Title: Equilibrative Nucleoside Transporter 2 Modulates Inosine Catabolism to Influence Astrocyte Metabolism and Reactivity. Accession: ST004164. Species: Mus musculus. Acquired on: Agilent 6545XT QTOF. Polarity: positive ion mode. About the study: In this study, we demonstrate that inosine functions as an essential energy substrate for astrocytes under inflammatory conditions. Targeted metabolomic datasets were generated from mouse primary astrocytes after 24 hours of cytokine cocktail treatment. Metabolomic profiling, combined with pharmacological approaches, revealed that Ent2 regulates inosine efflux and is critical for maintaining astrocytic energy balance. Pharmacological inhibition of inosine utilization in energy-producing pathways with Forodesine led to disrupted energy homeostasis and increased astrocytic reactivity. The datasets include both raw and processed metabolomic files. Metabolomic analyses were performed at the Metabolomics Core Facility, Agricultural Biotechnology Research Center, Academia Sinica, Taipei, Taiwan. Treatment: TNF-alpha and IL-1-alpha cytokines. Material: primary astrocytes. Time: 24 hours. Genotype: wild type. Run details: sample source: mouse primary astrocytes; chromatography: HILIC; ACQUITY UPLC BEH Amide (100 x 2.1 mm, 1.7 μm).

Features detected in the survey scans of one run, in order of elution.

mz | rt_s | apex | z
97.065 | 918 | 7.3e2 | -
99.044 | 918 | 2.9e2 | -
139.051 | 919 | 3.5e2 | -
184.920 | 919 | 2.8e2 | -
81.913 | 920 | 3.5e2 | -
78.956 | 920 | 4.1e2 | -
96.081 | 921 | 3.1e2 | -
109.101 | 921 | 3.1e2 | -
91.054 | 921 | 3.6e2 | -
156.139 | 922 | 3.5e2 | -
100.076 | 922 | 4.9e2 | -
118.122 | 922 | 4.5e2 | -
113.060 | 923 | 3.2e2 | -
168.945 | 923 | 2.7e2 | -
393.285 | 925 | 3.1e2 | -
124.076 | 925 | 4.6e2 | -
121.101 | 925 | 4.3e2 | -
112.076 | 927 | 3.7e2 | -
123.054 | 927 | 3.2e2 | -
84.964 | 928 | 2.9e2 | -
96.080 | 929 | 3.3e2 | -
125.071 | 929 | 4.3e2 | -
109.101 | 929 | 3.0e2 | -
195.138 | 929 | 2.8e2 | -
82.914 | 930 | 3.3e2 | -
393.286 | 930 | 3.1e2 | -
123.092 | 932 | 3.7e2 | -
119.088 | 932 | 3.6e2 | -
449.357 | 932 | 2.8e2 | -
96.080 | 936 | 4.1e2 | -
113.060 | 937 | 3.3e2 | -
213.208 | 937 | 2.7e2 | -
94.065 | 937 | 3.1e2 | -
199.192 | 937 | 3.0e2 | -
97.065 | 938 | 5.8e2 | -
82.065 | 938 | 4.3e2 | -
93.070 | 938 | 4.0e2 | -
123.091 | 938 | 3.7e2 | -
78.955 | 939 | 2.9e2 | -
153.138 | 940 | 4.6e2 | -
118.122 | 942 | 3.4e2 | -
75.092 | 942 | 4.5e2 | -
152.070 | 943 | 4.5e2 | -
124.076 | 944 | 5.3e2 | -
91.054 | 944 | 3.7e2 | -
340.880 | 945 | 2.8e2 | -
153.138 | 947 | 4.5e2 | -
81.913 | 947 | 4.1e2 | -
142.035 | 947 | 2.8e2 | -
79.054 | 948 | 3.1e2 | -
449.358 | 948 | 2.9e2 | -
115.076 | 948 | 2.9e2 | -
157.975 | 949 | 3.1e2 | -
483.413 | 951 | 2.8e2 | -
425.362 | 952 | 3.0e2 | -
82.914 | 953 | 3.7e2 | -
393.285 | 953 | 3.7e2 | -
78.956 | 953 | 2.5e2 | -
115.076 | 954 | 2.6e2 | -
146.926 | 955 | 3.4e2 | -
99.044 | 955 | 2.6e2 | -
157.975 | 955 | 3.0e2 | -
169.133 | 955 | 2.6e2 | -
